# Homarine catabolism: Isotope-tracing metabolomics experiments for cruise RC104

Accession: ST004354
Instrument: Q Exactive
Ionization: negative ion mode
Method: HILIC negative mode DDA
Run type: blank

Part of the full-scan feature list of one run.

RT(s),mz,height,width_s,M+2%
102,63.991,5.6e4,11,-
102,68.013,5.6e4,8,-
102,108.055,5.3e4,10,-
102,138.066,5.3e4,12,-
102,149.046,5.0e4,7,-
102,134.071,4.8e4,10,-
102,172.957,4.4e4,6,-
102,146.071,4.2e4,12,-
102,125.034,4.1e4,8,-
102,96.055,4.1e4,17,-
102,175.062,4.0e4,12,-
102,186.078,3.9e4,12,-
102,144.055,3.4e4,10,-
102,152.045,2.2e4,11,-
102,127.050,1.8e4,7,-
102,146.035,1.8e4,19,-
102,126.904,1.4e4,6,-
102,157.086,1.4e4,16,-
102,96.987,1.2e4,20,-
102,110.023,1.1e4,15,-
102,87.007,1.1e4,32,-
103,179.034,5.5e4,19,-
103,319.139,1.8e4,12,-
103,71.013,1.6e4,35,-
103,371.134,1.3e4,16,-
103,181.050,1.2e4,23,-
103,403.160,1.2e4,19,-
105,132.867,1.4e4,27,-
105,89.041,1.3e4,26,-
105,219.029,1.2e4,7,-
105,145.982,1.1e4,15,-
106,147.084,5.2e4,23,-
106,153.022,3.2e4,25,-
107,159.006,7.3e4,14,-
107,197.081,4.1e4,27,-
107,159.025,2.9e4,8,-
107,98.965,2.6e4,22,-
107,61.026,1.8e4,63,-
107,375.165,1.6e4,20,-
107,505.192,1.5e4,20,-
107,203.015,1.4e4,6,-
109,185.081,2.1e4,11,-
109,207.029,1.9e4,26,-
109,115.039,1.2e4,63,-
109,216.076,1.1e4,12,-
109,153.091,1.1e4,19,-
110,130.040,4.1e4,12,-
110,181.010,1.9e4,13,-
110,239.092,1.8e4,35,-
110,211.913,1.7e4,11,-
110,221.081,1.3e4,30,-
111,61.017,6.9e4,19,-
111,148.112,4.5e4,31,-
111,167.931,3.4e4,46,-
111,159.067,3.2e4,18,-
111,121.028,2.8e4,16,-
111,90.008,2.3e4,13,-
111,165.018,1.9e4,28,-
111,253.030,1.3e4,8,-
111,212.361,1.2e4,16,-
111,99.044,1.1e4,31,-
113,107.036,3.2e4,7,-
113,333.119,3.1e4,17,-
113,225.076,2.8e4,24,-
113,273.098,2.6e4,36,-
113,193.013,1.8e4,20,-
113,195.029,1.6e4,31,-
113,187.020,1.4e4,13,-
113,115.006,1.3e4,41,-
113,294.179,1.2e4,23,-
113,211.786,1.1e4,9,-
114,159.084,3.6e4,16,-
114,225.007,3.3e4,24,-
114,242.176,1.4e4,12,-
115,61.016,5.7e4,9,-
115,212.238,1.9e4,11,-
115,250.036,1.4e4,16,-
115,287.113,1.2e4,7,-
115,173.117,1.1e4,30,-
117,112.984,2.6e4,15,-
117,155.070,1.1e4,31,-
118,211.066,1.4e4,9,-
118,265.157,1.4e4,65,-
118,241.108,1.2e4,16,-
118,281.103,1.1e4,27,-
119,208.015,4.1e4,28,-
119,375.129,3.8e4,19,-
119,117.091,1.5e4,36,-
120,224.984,2.9e4,12,-
120,217.041,1.7e4,13,-
120,451.181,1.1e4,13,-
120,337.330,1.1e4,31,-
122,199.006,5.2e4,21,-
122,90.970,4.8e4,10,-
122,255.087,3.4e4,19,-
122,145.086,1.9e4,20,-
122,173.045,1.1e4,15,-
122,513.328,1.0e4,7,-
123,145.051,6.7e4,8,-
123,171.102,3.8e4,33,-
